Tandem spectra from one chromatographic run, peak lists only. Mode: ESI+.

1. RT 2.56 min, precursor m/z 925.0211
247.9307:0.03
320.9131:0.02
321.9309:0.04
339.9430:0.03
433.9427:0.02
453.9482:0.07
454.9394:0.03
565.9612:0.05
566.9669:0.03
628.7346:0.02
657.9776:0.03
675.9869:0.02
677.9761:0.11
789.9838:0.13
790.9772:0.02
921.7420:0.02
922.0104:1.00
923.0107:0.37

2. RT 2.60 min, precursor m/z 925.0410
229.9221:0.03
259.9284:0.02
321.9281:0.02
341.9333:0.03
342.9267:0.02
431.9441:0.02
433.9382:0.03
453.9394:0.02
543.9692:0.03
545.9664:0.03
565.9673:0.04
566.9570:0.04
677.9799:0.08
678.9783:0.04
789.9904:0.10
791.0026:0.05
922.0099:1.00
923.0110:0.28

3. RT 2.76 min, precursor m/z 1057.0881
134.9969:0.18
136.0758:0.34
137.0766:0.16
204.9127:0.14
250.0814:0.24
286.9018:0.14
547.0826:0.14
548.8204:0.15
626.7000:0.25
884.8361:0.16
889.1810:0.15
911.8226:0.18
928.9041:0.17
943.9822:1.00
944.0598:0.27
944.9733:0.42
945.6421:0.15
983.7134:0.16

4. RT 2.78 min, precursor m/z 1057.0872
108.9242:0.16
134.9576:0.19
136.0735:0.52
137.0781:0.16
238.0737:0.15
314.8689:0.17
551.9678:0.18
609.3730:0.22
674.6795:0.16
740.8265:0.15
747.9672:0.17
749.3450:0.18
858.6927:0.19
872.6178:0.15
912.9230:0.18
914.7521:0.23
944.0009:1.00
945.0033:0.16

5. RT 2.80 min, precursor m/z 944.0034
107.9666:0.26
329.2478:0.23
377.4560:0.21
395.4844:0.24
396.0031:0.26
404.9045:0.21
442.4807:0.30
454.8563:0.20
480.4807:0.22
507.7082:0.31
566.9562:0.27
586.2106:0.18
716.1486:0.20
717.7100:0.20
735.3919:0.22
902.9673:0.30
938.5861:0.23
943.9930:1.00

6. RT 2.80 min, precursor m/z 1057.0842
51.0321:0.31
132.0417:0.24
136.0732:0.74
137.0559:0.34
137.0745:0.49
141.0905:0.24
233.1034:0.22
435.9014:0.19
593.7861:0.20
650.8847:0.20
666.7620:0.20
689.6658:0.18
789.9860:0.27
847.1718:0.21
943.9932:1.00
944.1125:0.20
944.9958:0.22
1022.9497:0.19

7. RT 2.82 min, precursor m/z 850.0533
161.0284:0.33
292.6989:0.23
366.3484:0.19
472.9499:0.17
505.9607:0.25
509.1533:0.20
551.6543:0.18
561.0291:0.25
635.6152:0.18
655.9547:0.23
655.9894:0.19
669.0457:0.20
675.9737:0.23
806.3485:0.18
807.9960:1.00
808.9946:0.21
809.0128:0.19
841.2501:0.22

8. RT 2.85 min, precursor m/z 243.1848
95.0861:0.11
95.1114:0.16
101.0216:0.09
101.0356:0.14
101.9259:0.15
102.0922:1.00
106.0047:0.06
106.0191:0.04
121.0992:0.18
122.0670:0.12
123.1163:0.33
128.1036:0.12
130.1571:0.10
155.9223:0.11
164.9618:0.13
165.0257:0.10
202.0959:0.09

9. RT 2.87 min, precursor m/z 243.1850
91.0559:0.11
93.0669:0.11
95.0858:0.11
101.0237:0.12
101.9942:0.10
102.0903:1.00
103.0927:0.10
103.1068:0.11
123.1161:0.81
124.1214:0.20
127.9549:0.10
128.1059:0.12
129.0989:0.11
152.0302:0.10
184.1208:0.13
184.1620:0.11
185.1702:0.11
198.9293:0.10

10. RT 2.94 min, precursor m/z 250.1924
65.0685:0.16
95.0861:0.40
102.0903:0.58
103.0940:0.17
108.0887:0.15
114.0962:0.15
116.1057:1.00
120.0546:0.23
121.1036:0.19
123.1174:0.90
124.1229:0.24
142.1232:0.22
165.9757:0.21
176.1264:0.17
184.1613:0.21
202.1047:0.15
208.1075:0.23
234.9572:0.18

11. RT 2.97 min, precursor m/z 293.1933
54.9271:0.18
73.0541:0.20
99.0391:0.21
101.0217:0.26
102.0919:1.00
103.0927:0.16
111.8497:0.20
123.1179:0.83
124.1252:0.27
142.1257:0.18
145.0504:0.79
149.8540:0.21
160.1282:0.21
163.0783:0.24
181.0952:0.22
198.9258:0.18
202.1081:0.75
202.1530:0.17

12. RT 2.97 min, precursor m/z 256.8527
99.0466:0.28
101.0242:0.26
102.0566:0.21
102.0921:1.00
103.0899:0.25
111.9192:0.24
123.1169:0.98
126.0574:0.21
128.1081:0.22
129.1012:0.23
145.0534:0.37
146.0519:0.23
162.0772:0.25
165.1128:0.24
171.1072:0.32
183.9130:0.21
202.1094:0.26
229.1207:0.23

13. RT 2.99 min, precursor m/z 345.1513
75.9609:0.09
96.9331:0.11
109.1093:0.13
134.0297:0.09
134.0644:0.12
135.0410:0.10
167.0288:0.11
182.0312:0.10
205.0727:0.09
209.0683:0.26
212.0423:0.29
213.0219:0.38
215.0170:0.12
216.9394:0.11
228.0446:0.11
230.0451:0.11
241.0342:0.13
256.0629:1.00

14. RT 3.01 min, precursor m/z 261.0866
102.0937:0.71
116.1055:0.80
117.1156:0.35
123.1138:0.27
128.1102:0.39
142.1184:0.18
144.0707:0.25
145.0482:0.34
150.0903:0.23
175.0609:0.30
184.0991:0.23
184.1828:0.32
187.0435:0.38
202.1068:1.00
218.9312:0.19
228.1165:0.36
245.1487:0.05

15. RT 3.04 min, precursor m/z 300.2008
83.9728:0.24
115.0394:0.31
115.0677:0.24
116.1112:0.21
140.1488:0.23
142.1279:0.23
143.0923:1.00
145.0503:0.94
149.8441:0.23
156.0958:0.23
158.9892:0.21
159.0631:0.49
170.0829:0.21
202.1069:0.99
203.1126:0.33
216.1176:0.40
227.1357:0.63
241.8907:0.21

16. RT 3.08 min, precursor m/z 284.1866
98.0551:0.29
99.0458:0.48
101.0237:0.35
102.0922:0.31
116.1066:0.28
123.1181:0.88
143.0966:0.36
145.0504:1.00
152.0613:0.47
153.0676:0.29
165.0709:0.89
167.0846:0.51
194.0990:0.28
202.1033:0.77
206.8805:0.30
214.2331:0.28
255.1490:0.28
282.1917:0.56

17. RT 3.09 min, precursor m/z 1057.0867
63.9940:0.50
128.9542:0.31
136.0748:0.72
138.1018:0.25
140.0688:0.31
441.8932:0.29
485.9979:0.27
526.9194:0.36
549.7208:0.38
585.7579:0.25
593.7766:0.35
678.1320:0.24
689.9378:0.45
721.6988:0.25
943.9921:1.00
944.9960:0.70
945.0392:0.47
994.2414:0.25

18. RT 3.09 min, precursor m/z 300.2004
54.0295:0.32
91.9070:0.31
95.0887:0.30
99.0423:0.73
102.0910:0.82
115.0381:0.31
121.0958:0.27
123.1191:0.98
143.0929:0.28
145.0505:1.00
159.0626:0.28
160.0651:0.27
202.1075:0.65
216.1154:0.24
228.1256:0.27
231.0478:0.26
232.1291:0.26
285.1885:0.30

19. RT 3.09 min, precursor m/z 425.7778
102.0948:0.31
123.1175:0.51
143.0977:0.91
145.0467:0.53
162.0783:0.31
178.0945:0.30
184.1310:0.77
185.7746:0.31
193.9160:0.28
197.1416:0.33
202.1061:1.00
228.1256:0.29
245.1384:0.34
285.1779:0.68
311.1943:0.28
324.2170:0.50
338.2066:0.28
385.7373:0.30

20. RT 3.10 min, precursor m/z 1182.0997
64.0657:0.08
181.0496:0.11
210.8701:0.14
221.7497:0.10
259.0648:0.15
261.0817:1.00
262.0855:0.17
578.7654:0.17
638.7554:0.11
644.0127:0.11
655.8451:0.09
680.7571:0.11
827.7792:0.11
852.7540:0.09
944.0414:0.09
971.7213:0.11
1003.9799:0.09
1106.0203:0.08

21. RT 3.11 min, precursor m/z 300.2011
93.0900:0.27
99.0455:1.00
100.0419:0.26
102.0916:0.43
103.0947:0.24
115.0358:0.32
123.1140:0.37
128.1078:0.22
136.0698:0.27
143.0977:0.26
145.0484:0.42
184.0074:0.23
201.9860:0.20
202.1091:0.46
203.1056:0.24
216.1194:0.25
216.9539:0.24
229.1158:0.22

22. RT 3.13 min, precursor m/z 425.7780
102.0867:0.25
123.1133:0.30
125.0271:0.34
143.1001:0.28
145.0464:0.26
160.0702:0.23
162.0708:0.25
184.1353:0.75
202.1087:0.59
227.1257:0.25
227.1497:0.23
284.8425:0.27
285.1798:1.00
285.2298:0.34
325.2228:0.26
332.8185:0.27
352.2436:0.23
367.2635:0.25

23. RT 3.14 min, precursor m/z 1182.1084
135.0016:0.10
200.0784:0.10
203.1786:0.10
204.9983:0.09
234.9975:0.10
257.0921:0.13
261.0850:1.00
262.0909:0.51
404.9609:0.10
413.2859:0.11
423.1234:0.12
567.6725:0.11
574.1591:0.10
853.6554:0.10
907.8008:0.11
923.7556:0.12
943.9995:0.09
969.8179:0.09

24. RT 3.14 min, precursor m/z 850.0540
102.0948:0.35
202.1089:0.25
234.1531:0.22
285.1752:0.22
332.8730:0.20
355.9964:0.20
434.7721:0.21
444.8311:0.28
461.9858:0.26
471.9638:0.20
485.2607:0.19
583.9628:0.21
714.2488:0.24
769.4700:0.34
789.9529:0.22
807.6495:0.20
808.0026:1.00
808.9951:0.41

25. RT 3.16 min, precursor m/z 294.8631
51.0748:0.20
99.0391:0.36
102.0904:0.83
116.1099:0.22
123.1152:0.54
124.1193:0.19
143.0934:0.32
145.0493:0.56
156.1025:0.30
161.0737:0.21
162.0708:0.19
202.1044:1.00
203.0936:0.18
216.1238:0.19
231.1084:0.21
246.1409:0.23
257.9577:0.20
284.1846:0.21

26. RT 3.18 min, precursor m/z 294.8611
74.0219:0.27
83.8909:0.28
94.0662:0.29
99.0451:0.35
100.0778:0.37
102.0906:0.57
120.0593:0.35
123.1168:0.29
126.0581:0.32
126.9887:0.24
143.0932:0.26
145.0477:1.00
159.0722:0.40
162.0784:0.33
202.1084:0.47
216.1178:0.51
227.1438:0.34
240.9570:0.26

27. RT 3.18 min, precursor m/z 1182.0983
143.0526:0.10
150.9231:0.08
159.0696:0.09
193.0801:0.08
257.1305:0.07
260.2677:0.10
261.0843:1.00
261.1257:0.08
262.0888:0.15
277.1725:0.10
361.9659:0.07
492.8849:0.09
740.8108:0.08
765.0031:0.07
832.1721:0.09
838.1943:0.10
954.1081:0.10
1153.4553:0.08

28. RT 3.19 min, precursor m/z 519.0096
150.9867:1.00
178.9243:0.84
185.9511:0.88
302.1035:0.68
311.7162:0.72
321.3546:0.09
342.9155:0.56
359.9165:0.09
381.0572:0.23
443.9670:0.58
454.9077:0.53
517.3013:0.35

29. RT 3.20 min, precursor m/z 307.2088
95.0843:0.16
99.0428:0.42
102.0894:0.20
115.0375:0.29
116.1060:0.68
117.1114:0.18
123.1173:1.00
131.0739:0.11
132.1013:0.12
142.1262:0.14
145.0505:0.55
146.0532:0.30
159.0619:0.21
171.0551:0.12
202.1081:1.00
203.1169:0.13
216.1175:0.23
246.1346:0.12

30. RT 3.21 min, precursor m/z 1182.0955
68.9837:0.12
200.0784:0.17
261.0861:1.00
262.0886:0.12
263.1024:0.08
284.1208:0.09
346.0590:0.08
528.2407:0.09
548.8022:0.11
697.1294:0.10
726.6158:0.08
732.8741:0.11
766.7048:0.09
902.8425:0.10
935.5223:0.09
952.7557:0.08
1032.8667:0.13
1070.5468:0.08

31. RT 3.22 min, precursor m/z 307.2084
99.0430:0.47
102.0947:0.22
115.0400:0.21
116.1070:1.00
117.1129:0.19
123.1183:0.26
125.1339:0.26
142.1279:0.28
145.0499:0.83
159.0641:0.21
200.1409:0.34
202.0565:0.21
202.1063:0.97
220.0694:0.24
236.9418:0.24
245.9596:0.28
246.1501:0.23
268.3109:0.21

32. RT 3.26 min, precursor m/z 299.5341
99.0403:0.24
116.0112:0.24
116.1079:1.00
123.1169:0.23
126.0547:0.20
142.1185:0.23
145.0494:0.56
153.0184:0.23
156.1288:0.25
159.0696:0.67
174.0696:0.23
183.0314:0.23
184.0182:0.20
200.1431:0.28
202.1075:0.25
216.1104:0.25
227.0597:0.20
228.1467:0.23

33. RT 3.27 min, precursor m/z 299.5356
99.0411:0.20
102.0906:0.28
116.1112:0.28
117.0275:0.29
117.1502:0.25
123.1171:0.45
127.0762:0.24
142.1233:0.25
145.0479:0.18
146.0533:0.21
159.0621:0.62
185.9185:0.21
202.1065:1.00
216.1253:0.21
217.1211:0.21
227.0598:0.23
227.1288:0.26
257.2390:0.23

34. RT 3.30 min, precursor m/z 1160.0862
161.0159:0.17
181.0443:0.17
206.9263:0.17
238.9806:0.14
239.0888:1.00
240.0987:0.18
241.0697:0.18
242.0737:0.20
263.0976:0.15
524.2411:0.14
570.4166:0.14
606.7719:0.17
726.9966:0.16
784.8253:0.16
851.8943:0.14
870.8668:0.14
955.2822:0.18
1114.8547:0.15

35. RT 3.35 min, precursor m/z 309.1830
90.8701:0.29
94.0238:0.20
105.0725:0.22
119.0863:0.28
120.0601:1.00
122.0563:0.56
123.1118:0.32
135.0411:0.30
142.9598:0.34
145.0503:0.56
148.0735:0.23
159.0672:0.26
202.1030:0.29
238.0802:0.22
258.9082:0.28
288.9117:0.26

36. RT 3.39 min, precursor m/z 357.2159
102.0948:0.17
111.1015:0.16
117.1092:0.17
123.1150:0.46
143.0930:0.76
145.0485:0.32
156.1113:0.16
159.0668:0.25
167.1650:0.20
202.1068:0.47
203.0991:0.18
213.9157:0.18
216.1220:1.00
217.1259:0.26
242.1428:0.22
245.1457:0.17
282.1820:0.18
298.1965:0.23

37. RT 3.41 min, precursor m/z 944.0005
177.8661:0.60
261.0742:0.53
302.8925:0.65
392.4427:0.89
451.0019:1.00
451.4762:0.89
471.1770:0.74
481.4629:0.61
507.4886:0.61
667.7081:0.63
681.7805:0.65
684.7667:0.76
729.0048:0.68
740.7351:0.53
789.7121:0.56
789.9861:0.69
922.9690:0.52
937.5927:0.74

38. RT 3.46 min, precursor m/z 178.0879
60.9316:0.13
91.0562:0.52
92.8769:0.11
94.0661:0.14
99.9324:0.10
99.9722:0.12
104.0995:0.14
115.0555:0.91
115.0869:0.09
116.0305:0.13
116.0621:0.19
116.0675:0.17
116.9822:0.07
117.0252:0.11
117.0693:1.00
118.0675:0.12
152.0547:0.10
173.0286:0.12

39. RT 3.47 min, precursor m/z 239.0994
65.8995:0.08
91.0534:0.29
92.0578:0.07
115.0544:0.83
115.1211:0.03
116.0598:0.09
116.8982:0.10
116.9865:0.06
117.0403:0.07
117.0692:1.00
118.0735:0.11
132.9651:0.04
133.0017:0.09
150.9743:0.08
182.9129:0.08
234.8571:0.07

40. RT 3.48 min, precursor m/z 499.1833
100.9357:0.47
206.7746:0.14
217.0711:0.45
241.8041:0.30
261.0861:1.00
262.0831:0.54
309.1385:0.35
313.1090:0.20
420.1684:0.27
426.8323:0.36
437.3113:0.39
479.2252:0.30

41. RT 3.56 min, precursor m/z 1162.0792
166.1605:0.15
181.0462:0.27
192.9031:0.21
226.9398:0.18
238.1414:0.17
239.0830:0.25
241.0673:1.00
242.0695:0.33
242.1881:0.16
629.2542:0.17
776.4793:0.15
829.4355:0.18
832.0169:0.18
837.1688:0.18
888.7308:0.17
903.6082:0.15
917.1198:0.16
943.9972:0.15

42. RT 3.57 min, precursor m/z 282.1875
49.9137:0.03
84.9589:0.03
91.0846:0.03
96.0805:0.04
114.0935:0.08
116.1068:0.25
124.0498:0.04
128.0581:0.05
151.8168:0.03
152.0609:0.38
153.0649:0.06
165.0693:0.30
166.0741:0.15
167.0849:1.00
168.0889:0.12
169.0859:0.04
185.1179:0.09
282.1848:0.40

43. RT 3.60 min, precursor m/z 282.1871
114.0922:0.06
116.1083:0.32
120.0154:0.04
128.0653:0.05
141.0682:0.06
152.0612:0.51
153.0668:0.11
165.0702:0.43
166.0761:0.19
167.0856:1.00
168.0875:0.12
171.0812:0.04
183.1023:0.05
184.1122:0.11
185.1209:0.06
198.1255:0.05
212.1399:0.05
282.1863:0.14

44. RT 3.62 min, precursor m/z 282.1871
114.0867:0.07
116.1071:0.16
129.0764:0.03
135.0202:0.04
151.0520:0.06
152.0615:0.32
153.0606:0.06
155.0663:0.06
156.0319:0.03
165.0679:0.36
166.0757:0.26
167.0858:1.00
167.9948:0.04
168.0892:0.18
197.8662:0.04
202.1078:0.04
234.1472:0.04
282.1848:0.43

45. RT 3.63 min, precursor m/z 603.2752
136.8208:0.22
144.0518:0.26
153.0283:0.21
174.8531:0.29
209.0045:0.20
227.0610:0.95
228.0668:0.48
238.0218:0.23
245.0690:1.00
251.0867:0.26
263.0808:0.52
398.1452:0.23
415.1575:0.26
415.2023:0.25
416.1698:0.49
433.1844:0.31
516.0800:0.23
522.2429:0.24

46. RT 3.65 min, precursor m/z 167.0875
97.9685:0.24
115.0721:0.21
116.0478:0.14
118.9451:0.35
122.9528:0.24
149.8492:0.23
151.0552:0.44
152.0643:0.50
161.1272:0.08
164.0660:0.16
165.0677:1.00

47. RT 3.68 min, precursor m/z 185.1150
98.9835:1.00
100.9338:0.34
117.9595:0.45
119.8890:0.32
119.9566:0.25
142.9597:0.52
147.0979:0.05
152.9471:0.47
158.0997:0.41
161.9037:0.35
174.9768:0.38

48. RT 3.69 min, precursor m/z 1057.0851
132.9858:0.35
136.0741:0.34
288.8844:0.42
294.1311:0.46
412.9949:0.26
528.8679:0.32
535.1847:0.54
692.2040:0.29
733.7260:0.37
773.6924:0.36
784.4083:0.32
865.2964:0.30
866.3272:0.36
870.4327:0.26
885.0088:0.30
943.9897:1.00
944.9517:0.31
944.9994:0.28

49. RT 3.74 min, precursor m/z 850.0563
79.0145:0.26
134.0206:0.28
136.0745:0.22
239.9261:0.23
258.9848:0.24
319.9467:0.26
320.9122:0.25
332.9747:0.26
339.8558:0.25
389.0201:0.33
497.0825:0.34
559.3149:0.30
562.0341:0.31
661.8635:0.29
675.9923:0.30
808.0083:1.00
808.1758:0.28
808.9910:0.25

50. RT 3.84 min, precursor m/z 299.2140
91.0105:0.25
106.0028:0.31
119.0818:0.27
120.0808:0.27
123.0454:0.32
140.9914:0.33
154.9076:0.28
169.0903:0.29
170.0905:0.27
176.0737:0.27
183.1095:0.30
185.1203:0.99
197.1135:0.27
198.1303:1.00
199.1224:0.28
206.1198:0.38
212.1399:0.61
254.1889:0.45

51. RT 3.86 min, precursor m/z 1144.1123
89.9956:0.15
133.9768:0.19
209.0764:0.17
215.8473:0.26
223.0917:1.00
224.0878:0.37
226.1101:0.17
455.8548:0.15
622.8054:0.17
693.2462:0.19
695.1183:0.17
743.2070:0.17
775.3373:0.17
818.7000:0.23
824.6219:0.18
886.0450:0.16
943.9996:0.57
945.0143:0.16

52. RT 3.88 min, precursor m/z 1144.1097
100.0718:0.13
165.0617:0.15
171.2114:0.16
223.0906:1.00
223.1279:0.19
224.0994:0.15
225.1027:0.21
604.8666:0.19
617.3290:0.13
673.0576:0.14
707.3933:0.14
822.3831:0.22
825.8569:0.14
905.6736:0.22
929.1476:0.16
943.9937:0.29
944.9821:0.23
989.6160:0.13

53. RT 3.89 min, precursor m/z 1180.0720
138.0527:0.32
241.0744:0.36
256.1389:0.35
258.0569:0.32
259.0554:1.00
262.0753:0.29
263.1267:0.45
498.1304:0.27
672.6910:0.30
769.6396:0.26
878.3542:0.29
892.7583:0.30
944.0131:0.56
944.9970:0.27
1004.6934:0.29
1017.0583:0.47
1059.6736:0.39
1148.7485:0.34

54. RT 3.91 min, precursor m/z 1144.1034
107.9646:0.15
177.8343:0.18
223.0957:1.00
224.0906:0.19
224.1108:0.11
225.0966:0.11
241.0650:0.13
259.0488:0.15
301.1389:0.12
459.8748:0.13
622.6759:0.12
681.7546:0.12
789.6060:0.11
812.6685:0.13
844.8565:0.14
900.7264:0.16
943.9933:0.21
988.8455:0.11

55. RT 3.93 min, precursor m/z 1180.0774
125.1072:0.22
175.0334:0.21
182.1331:0.23
248.0900:0.25
257.0761:0.14
259.0599:1.00
260.0474:0.29
346.8221:0.18
624.2414:0.16
706.8796:0.16
755.7660:0.17
843.6190:0.20
944.0010:0.30
944.8654:0.21
944.9792:0.15
945.0213:0.26
946.9466:0.17
999.5391:0.16

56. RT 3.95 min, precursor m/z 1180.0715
209.0764:0.34
233.1219:0.27
248.2688:0.26
248.9278:0.31
255.1142:0.35
257.1656:0.30
259.0567:0.83
260.0525:0.40
261.0581:0.27
277.0531:0.31
551.7482:0.28
678.9464:0.35
748.6808:0.35
944.0040:1.00
944.0828:0.40
944.9948:0.26
945.1594:0.53
1030.6484:0.34

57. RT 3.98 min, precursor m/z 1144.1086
107.9688:0.11
218.9284:0.15
222.1205:0.09
223.0941:1.00
224.1009:0.11
225.1265:0.13
269.2084:0.10
381.2008:0.14
564.7552:0.11
590.9431:0.12
680.8873:0.10
816.9127:0.14
848.0126:0.12
884.2639:0.14
933.2227:0.12
943.8625:0.14
944.9329:0.10
979.7479:0.12

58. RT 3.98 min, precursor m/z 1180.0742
102.9493:0.12
135.0016:0.14
154.0838:0.09
257.1176:0.12
259.0586:1.00
260.0573:0.12
260.0910:0.12
261.1109:0.12
261.1465:0.10
421.7081:0.11
566.8951:0.12
640.2002:0.14
706.7158:0.10
707.6631:0.12
761.1543:0.09
784.8206:0.10
871.6835:0.12
943.9874:0.24

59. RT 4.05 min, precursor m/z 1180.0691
218.0900:0.07
229.1008:0.08
256.0911:0.05
259.0567:1.00
260.0600:0.14
261.0228:0.04
261.0871:0.05
277.0630:0.05
300.0797:0.05
396.3125:0.06
419.0598:0.06
562.0767:0.04
895.1923:0.05
897.6593:0.05
943.9874:0.10
945.1168:0.07
953.6409:0.04
1052.8429:0.05

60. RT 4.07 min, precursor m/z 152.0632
52.9770:0.22
59.0402:0.25
63.9479:0.24
81.9372:0.10
84.8800:0.12
103.0059:0.19
107.0669:0.19
126.0552:0.22
126.9573:0.05
127.0560:0.18
132.1173:0.18
150.0415:0.27
152.0627:1.00

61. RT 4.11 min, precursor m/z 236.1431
82.9239:0.20
99.1065:0.23
101.9621:0.18
105.0704:0.17
115.0507:0.17
122.1155:0.14
123.1161:0.19
124.1141:0.22
125.1184:0.21
130.9030:0.25
131.0124:0.15
136.0531:0.45
138.0501:0.30
142.1216:1.00
149.0219:0.25
176.2216:0.19
177.0390:0.26
194.9458:0.20

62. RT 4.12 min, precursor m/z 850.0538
107.9771:0.26
114.1133:0.30
180.0842:0.33
186.9240:0.23
234.9671:0.27
245.9380:0.26
256.9677:0.26
265.8651:0.21
320.0500:0.21
350.9561:0.21
497.6729:0.32
537.6830:0.22
563.9430:0.24
617.3685:0.30
677.6868:0.22
800.5892:0.26
807.9984:1.00
809.0037:0.33

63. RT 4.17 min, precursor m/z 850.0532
119.0058:0.22
191.9368:0.26
245.9348:0.24
276.9770:0.29
295.1901:0.25
315.3000:0.23
339.9402:0.24
404.0803:0.25
430.9585:0.22
457.0241:0.22
469.3042:0.25
537.3784:0.21
587.7494:0.25
657.0031:0.27
676.9875:0.29
807.9972:1.00
808.9716:0.38
809.0107:0.25

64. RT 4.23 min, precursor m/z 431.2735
152.0607:0.21
153.0641:0.27
156.9429:0.16
165.0692:0.19
166.1116:0.17
167.0862:1.00
168.0927:0.21
213.1537:0.14
214.0962:0.17
227.1166:0.14
228.1255:0.18
230.0807:0.18
267.0410:0.15
275.0193:0.15
283.0950:0.18
284.1844:0.16
286.9153:0.15
302.9028:0.20

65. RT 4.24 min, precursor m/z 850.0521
132.9948:0.34
164.9721:0.42
250.9130:0.38
287.9512:0.50
319.9251:0.42
330.9619:0.48
347.0221:0.34
370.8613:0.42
411.9395:0.35
414.9017:0.40
475.8631:0.38
480.8516:0.35
543.9124:0.38
583.9721:0.52
626.8196:0.41
635.9716:0.39
655.9470:0.39
807.9917:1.00

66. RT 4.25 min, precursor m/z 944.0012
136.0744:0.63
285.0542:0.47
293.1078:0.38
342.8822:0.35
432.8570:0.44
437.1866:0.44
448.7183:0.36
453.9953:0.47
456.7688:0.43
467.8479:0.52
497.7571:0.57
542.2430:0.35
544.7672:0.51
554.8193:0.37
696.7090:0.44
749.8793:0.36
888.9502:0.38
943.9945:1.00

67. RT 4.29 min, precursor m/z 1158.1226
209.2606:0.16
219.1788:0.15
235.7426:0.14
237.1117:1.00
239.0786:0.18
239.1191:0.21
241.1145:0.16
634.7180:0.15
639.6918:0.14
748.0438:0.15
815.7754:0.20
817.3224:0.16
912.1418:0.15
940.6369:0.16
943.9778:0.24
944.9942:0.20
945.9489:0.15
1084.3512:0.15

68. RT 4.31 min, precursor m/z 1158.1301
87.9829:0.10
131.1764:0.16
133.9837:0.11
193.1934:0.08
194.0686:0.09
205.0525:0.07
237.1071:1.00
237.1465:0.09
238.1125:0.14
239.0892:0.17
241.0589:0.15
527.9160:0.09
626.3268:0.08
655.4479:0.10
660.3385:0.08
792.6460:0.09
943.9684:0.12
1131.9056:0.09

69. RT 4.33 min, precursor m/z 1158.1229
107.9646:0.10
175.0321:0.12
236.1614:0.09
237.1078:1.00
238.1078:0.19
239.0822:0.12
239.1560:0.09
240.1235:0.09
241.1516:0.08
255.1396:0.11
305.9415:0.10
531.2321:0.09
588.4106:0.12
634.8633:0.09
773.8693:0.09
824.0732:0.10
943.9762:0.14
1094.7113:0.10

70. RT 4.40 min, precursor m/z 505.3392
204.2381:0.09
209.0043:0.09
226.8828:0.11
227.1286:0.16
229.0705:0.08
236.1032:0.17
258.1846:0.09
274.0597:0.09
282.0980:0.09
326.0716:0.08
327.0882:0.09
330.0573:0.09
369.1539:0.08
429.2815:0.12
438.0525:0.09
439.9958:0.10
464.1399:0.09
505.3327:1.00

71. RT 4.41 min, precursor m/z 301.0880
131.0670:0.27
132.0440:0.21
162.0454:0.19
170.0907:0.21
173.0077:0.24
180.0830:0.24
181.0201:0.28
182.9936:0.22
185.1891:0.20
197.0913:0.19
208.0767:0.19
209.0971:0.59
236.1064:1.00
237.1142:0.23
282.1127:0.56
292.0524:0.20
293.0771:0.21
294.0387:0.22

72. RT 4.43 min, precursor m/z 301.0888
63.0676:0.08
102.0928:0.08
106.0650:0.12
144.9931:0.11
158.0624:0.08
172.0049:0.18
180.0819:0.12
190.0209:0.11
208.0749:0.14
208.1151:0.11
218.0925:0.20
236.1069:1.00
237.1114:0.22
274.0491:0.15
280.0692:0.11
282.1088:0.21
283.1096:0.10
292.0609:0.11

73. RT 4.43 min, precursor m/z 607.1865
67.8904:0.08
158.0320:0.11
175.0136:0.09
204.8843:0.08
258.0887:0.08
259.0940:0.15
282.1157:0.08
283.1185:0.08
291.0866:0.19
292.0934:0.10
297.0532:0.08
310.0806:0.08
326.0780:1.00
327.0772:0.24
329.0421:0.09
337.0473:0.11
449.9881:0.10
463.1329:0.08

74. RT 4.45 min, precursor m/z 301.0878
50.9128:0.14
143.0504:0.14
146.9734:0.14
172.0050:0.42
188.1122:0.14
194.0713:0.16
208.0269:0.23
209.0878:0.15
210.0843:0.18
218.0938:0.26
219.0963:0.14
236.1055:1.00
244.0492:0.16
262.0558:0.14
282.1107:0.22
292.0547:0.27
292.0769:0.25
296.0387:0.14

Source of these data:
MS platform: maXis
Sample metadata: dose: 10 µM; extract: methanol; run type: standard
Dataset: NIH Pharmacologically Active Library
